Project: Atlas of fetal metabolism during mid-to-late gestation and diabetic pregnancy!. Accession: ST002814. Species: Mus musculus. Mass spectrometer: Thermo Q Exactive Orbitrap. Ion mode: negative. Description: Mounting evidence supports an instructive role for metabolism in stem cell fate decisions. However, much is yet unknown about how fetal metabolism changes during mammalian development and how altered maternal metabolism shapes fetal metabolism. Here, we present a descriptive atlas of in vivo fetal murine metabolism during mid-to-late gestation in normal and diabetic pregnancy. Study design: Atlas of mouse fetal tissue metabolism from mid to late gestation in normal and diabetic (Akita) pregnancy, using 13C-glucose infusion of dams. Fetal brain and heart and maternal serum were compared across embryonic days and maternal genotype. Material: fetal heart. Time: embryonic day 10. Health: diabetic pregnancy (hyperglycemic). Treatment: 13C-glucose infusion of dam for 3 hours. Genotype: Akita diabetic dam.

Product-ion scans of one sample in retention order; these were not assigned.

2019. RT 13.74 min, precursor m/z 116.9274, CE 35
#m/e	RA
60.992	0.26
72.968	0.09
73.028	0.11
74.992	0.12
90.970	0.01
99.007	0.01
99.925	0.18
109.122	0.01
116.927	1.00

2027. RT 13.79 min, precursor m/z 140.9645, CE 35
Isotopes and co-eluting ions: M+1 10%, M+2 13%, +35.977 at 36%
#m/e	RA
56.994	0.02
61.894	0.01
74.993	1.00
80.003	0.01
90.983	0.01
117.040	0.03
120.037	0.01

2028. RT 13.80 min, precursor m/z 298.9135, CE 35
#m/e	RA
60.932	0.03
75.962	0.03
78.957	0.09
214.912	0.15
232.924	0.09
280.903	1.00
298.914	0.18

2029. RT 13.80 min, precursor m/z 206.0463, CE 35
#m/e	RA
50.959	0.02
79.956	0.08
160.065	0.02
166.053	1.00
166.114	0.03

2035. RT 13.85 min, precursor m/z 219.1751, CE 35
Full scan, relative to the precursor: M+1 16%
#m/e	RA
78.958	0.01
174.981	0.01
219.175	1.00

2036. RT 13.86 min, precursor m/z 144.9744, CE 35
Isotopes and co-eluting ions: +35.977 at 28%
#m/e	RA
56.919	0.04
56.995	1.00
60.992	0.11
63.941	0.05
83.049	0.09
100.984	0.16
101.060	0.10

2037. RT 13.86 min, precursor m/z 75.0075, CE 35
#m/e	RA
50.146	0.01
52.395	0.01
54.488	0.01
55.249	0.02
57.559	0.01
58.659	0.02
72.992	0.05
75.007	1.00

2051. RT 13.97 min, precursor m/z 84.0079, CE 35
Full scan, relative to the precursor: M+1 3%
#m/e	RA
54.942	1.00

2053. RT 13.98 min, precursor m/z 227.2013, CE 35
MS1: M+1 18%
#m/e	RA
51.624	0.06
73.158	0.05
108.273	0.06
109.907	0.06
118.008	0.06
139.768	0.05
227.202	1.00

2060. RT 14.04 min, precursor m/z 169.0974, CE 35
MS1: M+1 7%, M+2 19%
#m/e	RA
59.036	0.07
64.910	0.08
94.992	0.08
125.096	0.13
142.036	0.08
150.938	0.10
169.097	1.00

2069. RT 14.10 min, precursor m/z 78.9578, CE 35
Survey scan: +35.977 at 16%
#m/e	RA
58.110	0.01
76.279	0.01
78.958	1.00

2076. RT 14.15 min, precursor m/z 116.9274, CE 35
#m/e	RA
57.958	0.01
59.012	0.02
60.992	0.31
72.968	0.12
73.028	0.13
74.993	0.10
90.970	0.03
99.925	0.16
116.927	1.00

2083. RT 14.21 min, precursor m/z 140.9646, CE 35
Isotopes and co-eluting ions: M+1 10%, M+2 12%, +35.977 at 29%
#m/e	RA
56.994	0.03
62.926	0.01
74.993	1.00
140.964	0.02

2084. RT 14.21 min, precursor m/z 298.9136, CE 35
#m/e	RA
78.958	0.14
124.854	0.04
178.227	0.04
214.912	0.20
232.924	0.10
258.891	0.04
280.874	0.08
280.903	1.00
298.913	0.18

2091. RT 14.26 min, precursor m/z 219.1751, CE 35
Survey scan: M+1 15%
#m/e	RA
78.958	0.01
219.175	1.00

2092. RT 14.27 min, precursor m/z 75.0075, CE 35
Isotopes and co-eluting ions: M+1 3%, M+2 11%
#m/e	RA
50.266	0.01
53.213	0.01
60.055	0.01
60.289	0.01
64.006	0.02
71.548	0.02
72.992	0.06
75.007	1.00

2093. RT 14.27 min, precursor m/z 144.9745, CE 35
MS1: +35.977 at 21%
#m/e	RA
56.995	1.00
60.992	0.22
79.911	0.06
99.080	0.08
100.984	0.21
101.060	0.19

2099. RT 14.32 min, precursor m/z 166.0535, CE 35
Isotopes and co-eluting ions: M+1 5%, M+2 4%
#m/e	RA
79.936	0.01
79.956	0.35
80.964	0.03
122.032	0.01
166.053	1.00

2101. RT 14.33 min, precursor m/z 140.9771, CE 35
#m/e	RA
56.995	0.02
74.993	1.00
115.899	0.01
117.039	0.02
121.911	0.01
122.966	0.02

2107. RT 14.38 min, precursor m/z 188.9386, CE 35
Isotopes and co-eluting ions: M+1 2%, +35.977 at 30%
#m/e	RA
56.995	0.60
59.984	0.12
74.992	0.03
92.982	0.03
99.041	0.07
104.954	0.04
114.964	0.13
148.961	0.23
162.959	0.07
188.939	1.00

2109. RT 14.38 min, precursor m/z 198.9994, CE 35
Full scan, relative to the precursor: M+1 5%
#m/e	RA
58.993	0.19
68.994	0.26
78.958	0.02
90.970	0.02
128.955	0.02
128.996	1.00
129.032	0.01
130.992	0.02
146.986	0.15
154.959	0.05
156.942	0.01
158.987	0.01
176.941	0.02
180.942	0.03

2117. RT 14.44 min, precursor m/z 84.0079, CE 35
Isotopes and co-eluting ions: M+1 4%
#m/e	RA
63.919	0.82
75.558	1.00
78.509	0.96
79.434	0.84

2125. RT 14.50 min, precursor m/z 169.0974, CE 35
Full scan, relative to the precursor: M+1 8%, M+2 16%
#m/e	RA
71.013	0.08
73.029	0.08
125.096	0.19
150.937	0.11
154.912	0.09
169.097	1.00

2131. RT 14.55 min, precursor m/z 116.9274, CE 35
#m/e	RA
59.012	0.01
60.992	0.33
65.993	0.01
72.968	0.13
73.028	0.14
74.992	0.08
90.970	0.01
99.007	0.02
99.897	0.01
99.924	0.16
101.888	0.01
116.927	1.00

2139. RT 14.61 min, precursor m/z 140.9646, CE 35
#m/e	RA
56.994	0.03
74.993	1.00
102.069	0.01
117.039	0.03
140.965	0.02

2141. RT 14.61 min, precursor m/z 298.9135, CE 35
#m/e	RA
70.933	0.05
78.958	0.13
171.105	0.05
173.160	0.04
214.913	0.19
232.924	0.08
274.835	0.05
280.903	1.00
298.913	0.17

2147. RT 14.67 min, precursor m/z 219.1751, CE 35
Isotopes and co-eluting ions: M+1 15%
#m/e	RA
78.958	0.01
219.175	1.00

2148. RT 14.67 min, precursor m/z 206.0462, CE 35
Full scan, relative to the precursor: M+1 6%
#m/e	RA
51.153	0.02
63.474	0.02
79.956	0.08
102.249	0.02
115.681	0.02
141.455	0.02
166.053	1.00

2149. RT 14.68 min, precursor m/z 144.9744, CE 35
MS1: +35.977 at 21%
#m/e	RA
56.994	1.00
60.992	0.12
83.049	0.10
90.093	0.04
95.103	0.05
99.042	0.08
100.984	0.20
101.059	0.10

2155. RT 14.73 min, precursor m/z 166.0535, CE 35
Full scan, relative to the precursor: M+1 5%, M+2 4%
#m/e	RA
79.956	0.33
79.976	0.01
80.964	0.02
122.032	0.01
166.053	1.00

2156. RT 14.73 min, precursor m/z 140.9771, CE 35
#m/e	RA
56.994	0.03
60.992	0.02
61.961	0.01
74.992	1.00
117.040	0.02
122.967	0.02

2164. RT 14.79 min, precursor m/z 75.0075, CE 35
#m/e	RA
61.128	0.01
72.992	0.05
75.007	1.00

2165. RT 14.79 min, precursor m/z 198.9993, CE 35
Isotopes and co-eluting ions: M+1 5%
#m/e	RA
58.993	0.21
68.994	0.26
78.958	0.05
90.970	0.04
128.957	0.02
128.976	0.01
128.996	1.00
130.991	0.02
146.986	0.15
154.959	0.07
172.976	0.01
176.941	0.03
180.941	0.02
180.956	0.03

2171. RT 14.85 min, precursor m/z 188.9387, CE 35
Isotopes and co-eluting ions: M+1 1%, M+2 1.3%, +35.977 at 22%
#m/e	RA
56.995	0.64
58.069	0.01
59.984	0.11
99.041	0.04
113.932	0.02
114.964	0.12
148.961	0.12
151.989	0.02
162.959	0.05
188.939	1.00

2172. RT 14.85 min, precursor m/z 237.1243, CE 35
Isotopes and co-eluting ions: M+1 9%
#m/e	RA
59.013	0.03
61.987	0.05
74.051	0.03
78.957	0.05
166.053	0.31
193.134	0.16
218.910	0.09
237.124	1.00

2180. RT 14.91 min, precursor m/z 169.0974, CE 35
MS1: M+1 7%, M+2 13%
#m/e	RA
71.013	0.12
94.992	0.07
125.096	0.08
164.957	0.07
169.097	1.00

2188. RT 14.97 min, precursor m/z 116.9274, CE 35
#m/e	RA
59.012	0.03
60.992	0.80
72.968	0.33
73.028	0.26
74.993	0.18
90.970	0.05
92.968	0.02
99.007	0.03
99.924	0.14
116.927	1.00

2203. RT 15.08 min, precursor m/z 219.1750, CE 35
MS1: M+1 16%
#m/e	RA
219.092	0.01
219.131	0.01
219.175	1.00
219.247	0.01
219.272	0.01

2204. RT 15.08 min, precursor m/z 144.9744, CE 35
#m/e	RA
56.995	1.00
60.992	0.18
87.918	0.02
98.885	0.03
99.042	0.05
100.984	0.15
101.060	0.07

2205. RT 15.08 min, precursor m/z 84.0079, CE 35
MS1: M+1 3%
#m/e	RA
51.206	0.94
53.046	0.93
62.702	0.95
64.651	1.00
70.944	1.00

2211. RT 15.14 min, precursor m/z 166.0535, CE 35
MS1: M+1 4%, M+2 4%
#m/e	RA
79.956	0.34
80.964	0.03
122.031	0.01
166.053	1.00

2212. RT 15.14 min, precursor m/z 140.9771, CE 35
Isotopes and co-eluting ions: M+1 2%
#m/e	RA
56.994	0.05
60.992	0.04
74.993	1.00
117.040	0.02
122.966	0.04
132.057	0.01
136.843	0.01

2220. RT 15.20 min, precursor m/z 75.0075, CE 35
#m/e	RA
63.170	0.01
70.030	0.01
72.992	0.05
75.007	1.00

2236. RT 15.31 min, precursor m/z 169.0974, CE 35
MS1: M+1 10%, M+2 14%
#m/e	RA
81.952	0.06
125.096	0.12
169.097	1.00

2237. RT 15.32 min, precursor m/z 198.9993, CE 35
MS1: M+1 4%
#m/e	RA
58.993	0.22
68.994	0.29
78.958	0.02
90.970	0.02
128.958	0.02
128.996	1.00
129.038	0.01
130.991	0.01
146.987	0.13
154.958	0.04
172.976	0.01
176.942	0.02

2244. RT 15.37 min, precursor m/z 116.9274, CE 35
#m/e	RA
51.071	0.01
59.013	0.03
60.992	0.66
72.968	0.31
73.028	0.21
74.992	0.07
90.970	0.03
99.007	0.04
99.924	0.20
116.927	1.00

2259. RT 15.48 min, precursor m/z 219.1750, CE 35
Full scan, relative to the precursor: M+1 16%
#m/e	RA
219.082	0.01
219.175	1.00
219.220	0.01
219.255	0.01

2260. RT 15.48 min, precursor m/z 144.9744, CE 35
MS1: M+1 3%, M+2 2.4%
#m/e	RA
56.995	1.00
60.992	0.13
99.041	0.06
100.984	0.18
101.059	0.01

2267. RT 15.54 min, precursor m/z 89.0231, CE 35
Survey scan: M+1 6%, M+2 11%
#m/e	RA
59.013	0.05
69.880	0.03
71.013	0.04
89.023	1.00

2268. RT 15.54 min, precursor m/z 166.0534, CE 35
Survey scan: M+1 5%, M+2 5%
#m/e	RA
79.956	0.34
80.964	0.03
122.032	0.01
166.053	1.00

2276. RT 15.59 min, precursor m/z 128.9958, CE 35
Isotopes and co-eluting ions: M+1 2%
#m/e	RA
58.993	0.79
68.994	0.62
85.028	0.04
93.023	0.02
128.996	1.00

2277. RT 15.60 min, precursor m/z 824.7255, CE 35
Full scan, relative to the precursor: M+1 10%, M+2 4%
#m/e	RA
57.956	0.16
59.075	0.20
66.020	0.17
139.826	0.21
251.112	0.25
355.733	0.22
368.857	0.23
400.867	0.32
506.830	0.74
612.794	1.00

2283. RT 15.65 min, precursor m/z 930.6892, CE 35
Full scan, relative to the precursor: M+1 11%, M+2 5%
#m/e	RA
94.062	0.28
97.094	0.27
128.868	0.26
150.866	0.28
177.216	0.26
188.939	0.43
239.292	0.29
342.390	0.27
400.866	0.33
516.830	0.37
612.795	0.71
701.421	0.32
718.760	1.00
824.723	0.43

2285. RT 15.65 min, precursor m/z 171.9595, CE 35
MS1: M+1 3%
#m/e	RA
56.993	0.09
65.995	1.00
109.909	0.10

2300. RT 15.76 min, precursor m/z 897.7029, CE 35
#m/e	RA
138.024	0.90
182.794	0.87
205.085	0.88
295.065	0.82
360.117	0.96
418.475	1.00
594.173	0.99

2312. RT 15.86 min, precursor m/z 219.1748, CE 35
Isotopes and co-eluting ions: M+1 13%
#m/e	RA
219.095	0.01
219.139	0.01
219.175	1.00
219.198	0.01
219.220	0.01
219.267	0.01

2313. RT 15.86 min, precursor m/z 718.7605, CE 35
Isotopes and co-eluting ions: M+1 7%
#m/e	RA
57.903	0.08
188.938	0.52
206.949	0.26
294.904	0.15
304.672	0.10
305.864	0.09
400.867	1.00
498.727	0.10
506.832	0.86
612.796	0.40
631.935	0.10

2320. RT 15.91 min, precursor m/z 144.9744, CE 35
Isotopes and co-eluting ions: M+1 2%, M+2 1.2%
#m/e	RA
56.995	1.00
60.992	0.13
99.041	0.02
100.984	0.20

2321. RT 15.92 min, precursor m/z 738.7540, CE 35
#m/e	RA
270.090	0.74
307.293	0.63
333.214	0.66
400.868	1.00
612.269	0.69
693.508	0.65

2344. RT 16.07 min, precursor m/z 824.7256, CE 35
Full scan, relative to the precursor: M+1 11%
#m/e	RA
60.912	0.16
102.091	0.20
115.124	0.18
282.170	0.23
282.696	0.18
306.382	0.18
400.865	0.26
446.095	0.21
506.830	0.21
612.797	1.00
718.757	0.28

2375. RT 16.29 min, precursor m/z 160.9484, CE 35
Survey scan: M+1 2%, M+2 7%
#m/e	RA
60.992	1.00
72.968	0.65
116.958	0.14
120.971	0.02

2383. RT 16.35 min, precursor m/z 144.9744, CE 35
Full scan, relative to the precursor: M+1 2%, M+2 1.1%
#m/e	RA
56.995	1.00
60.992	0.14
99.041	0.02
100.984	0.19

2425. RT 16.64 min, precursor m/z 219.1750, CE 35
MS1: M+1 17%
#m/e	RA
219.091	0.01
219.131	0.01
219.175	1.00
219.209	0.01
219.246	0.01
219.271	0.01

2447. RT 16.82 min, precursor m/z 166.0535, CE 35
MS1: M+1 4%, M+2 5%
#m/e	RA
79.956	0.36
80.964	0.03
117.095	0.01
122.032	0.01
151.882	0.01
166.053	1.00

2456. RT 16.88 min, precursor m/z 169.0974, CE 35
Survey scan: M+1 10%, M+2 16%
#m/e	RA
67.991	0.05
135.073	0.06
140.989	0.06
169.097	1.00

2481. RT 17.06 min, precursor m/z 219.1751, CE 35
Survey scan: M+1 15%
#m/e	RA
219.091	0.01
219.139	0.01
219.175	1.00
219.221	0.01
219.250	0.01

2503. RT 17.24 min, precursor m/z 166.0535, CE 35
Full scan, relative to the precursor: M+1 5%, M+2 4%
#m/e	RA
79.956	0.35
80.964	0.03
122.032	0.01
166.053	1.00

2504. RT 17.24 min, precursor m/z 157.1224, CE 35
#m/e	RA
60.992	0.01
74.993	0.18
78.958	0.02
90.949	0.02
90.970	1.00
90.994	0.02
109.017	0.01
113.060	0.02
133.017	0.03
157.122	0.53

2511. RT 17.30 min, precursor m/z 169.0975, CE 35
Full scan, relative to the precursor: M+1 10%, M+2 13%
#m/e	RA
125.096	0.15
169.098	1.00

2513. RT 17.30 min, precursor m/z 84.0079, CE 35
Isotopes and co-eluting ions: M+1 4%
#m/e	RA
51.720	0.85
56.952	0.80
71.388	0.93
82.406	1.00

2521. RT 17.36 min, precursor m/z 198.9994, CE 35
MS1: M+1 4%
#m/e	RA
58.993	0.22
60.992	0.03
68.994	0.26
90.970	0.03
128.956	0.01
128.996	1.00
129.032	0.01
130.991	0.02
146.986	0.12
154.959	0.07
176.941	0.01
180.956	0.01

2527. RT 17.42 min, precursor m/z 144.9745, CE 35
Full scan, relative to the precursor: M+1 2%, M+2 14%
#m/e	RA
56.995	1.00
60.992	0.13
99.042	0.05
100.984	0.19
101.060	0.03
118.964	0.02
133.983	0.02

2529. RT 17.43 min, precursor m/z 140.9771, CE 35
#m/e	RA
54.037	0.01
56.994	0.06
57.982	0.01
60.992	0.02
74.993	1.00
92.038	0.02
122.966	0.03
140.976	0.02

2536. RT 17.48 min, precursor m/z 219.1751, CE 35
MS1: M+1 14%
#m/e	RA
219.100	0.01
219.130	0.01
219.175	1.00
219.260	0.01

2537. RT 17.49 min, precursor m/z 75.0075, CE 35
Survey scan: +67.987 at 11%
#m/e	RA
50.503	0.02
57.165	0.02
72.992	0.05
73.305	0.02
75.007	1.00

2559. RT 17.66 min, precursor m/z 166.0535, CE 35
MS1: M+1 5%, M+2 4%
#m/e	RA
79.936	0.01
79.956	0.36
80.964	0.02
122.032	0.01
166.053	1.00

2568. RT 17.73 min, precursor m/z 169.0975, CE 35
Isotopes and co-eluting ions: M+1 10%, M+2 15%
#m/e	RA
59.012	0.07
94.992	0.16
97.128	0.09
125.096	0.19
169.097	1.00

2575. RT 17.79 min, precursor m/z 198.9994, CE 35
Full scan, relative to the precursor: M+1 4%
#m/e	RA
58.993	0.21
60.992	0.02
68.994	0.27
78.958	0.02
90.970	0.03
128.956	0.02
128.996	1.00
129.031	0.01
130.991	0.03
146.987	0.13
154.959	0.08
156.942	0.01
180.942	0.01
180.956	0.02

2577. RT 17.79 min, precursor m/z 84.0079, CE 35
#m/e	RA
54.689	0.65
80.939	1.00

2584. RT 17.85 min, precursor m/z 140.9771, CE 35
#m/e	RA
56.994	0.05
60.992	0.03
71.085	0.01
74.993	1.00
78.873	0.01
81.951	0.01
84.103	0.01
115.004	0.02
117.040	0.02
130.029	0.01

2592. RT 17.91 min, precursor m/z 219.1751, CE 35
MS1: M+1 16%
#m/e	RA
219.091	0.01
219.131	0.01
219.139	0.01
219.175	1.00
219.249	0.01
219.272	0.01

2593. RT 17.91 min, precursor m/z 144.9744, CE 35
#m/e	RA
56.995	1.00
60.992	0.13
64.042	0.03
99.041	0.05
100.984	0.20
101.059	0.06
132.002	0.03

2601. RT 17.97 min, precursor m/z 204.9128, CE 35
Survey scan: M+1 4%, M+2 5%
#m/e	RA
56.995	0.83
59.984	0.14
66.060	0.03
72.968	0.06
94.992	0.04
99.041	0.04
114.964	0.16
120.971	0.23
185.826	0.04
204.913	1.00

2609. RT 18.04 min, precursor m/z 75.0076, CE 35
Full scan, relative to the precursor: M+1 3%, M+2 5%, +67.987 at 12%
#m/e	RA
54.775	0.02
72.992	0.06
75.007	1.00

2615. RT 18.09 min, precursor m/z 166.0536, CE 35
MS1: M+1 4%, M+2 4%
#m/e	RA
79.956	0.34
79.977	0.01
80.964	0.03
122.032	0.01
166.053	1.00

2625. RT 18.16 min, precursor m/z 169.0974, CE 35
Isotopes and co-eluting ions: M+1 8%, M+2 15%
#m/e	RA
54.904	0.05
85.960	0.07
94.992	0.17
99.124	0.07
125.096	0.12
162.091	0.07
169.097	1.00

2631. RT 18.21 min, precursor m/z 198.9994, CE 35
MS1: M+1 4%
#m/e	RA
58.993	0.21
68.994	0.29
78.958	0.01
90.970	0.04
128.954	0.01
128.996	1.00
129.034	0.02
130.991	0.02
146.987	0.13
154.959	0.11
156.942	0.03
172.976	0.01
180.941	0.01
180.956	0.02

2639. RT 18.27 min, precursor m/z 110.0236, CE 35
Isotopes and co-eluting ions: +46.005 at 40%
#m/e	RA
57.228	0.47
76.526	0.50
76.728	0.52
87.897	0.50
91.245	1.00
98.259	0.58
104.083	0.65

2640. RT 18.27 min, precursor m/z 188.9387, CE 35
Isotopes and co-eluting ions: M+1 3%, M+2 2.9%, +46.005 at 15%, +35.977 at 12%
#m/e	RA
56.995	0.61
59.984	0.15
63.925	0.02
71.082	0.01
74.992	0.02
82.974	0.03
90.979	0.02
99.042	0.04
114.964	0.12
137.955	0.02
148.961	0.15
162.959	0.05
188.939	1.00

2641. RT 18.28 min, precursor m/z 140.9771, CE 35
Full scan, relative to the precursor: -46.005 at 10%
#m/e	RA
56.994	0.04
60.992	0.02
74.039	0.01
74.993	1.00
89.114	0.02
96.987	0.01
117.039	0.02
122.966	0.02
140.976	0.02

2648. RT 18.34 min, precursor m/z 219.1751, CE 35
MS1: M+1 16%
#m/e	RA
219.079	0.01
219.102	0.01
219.175	1.00
219.259	0.01
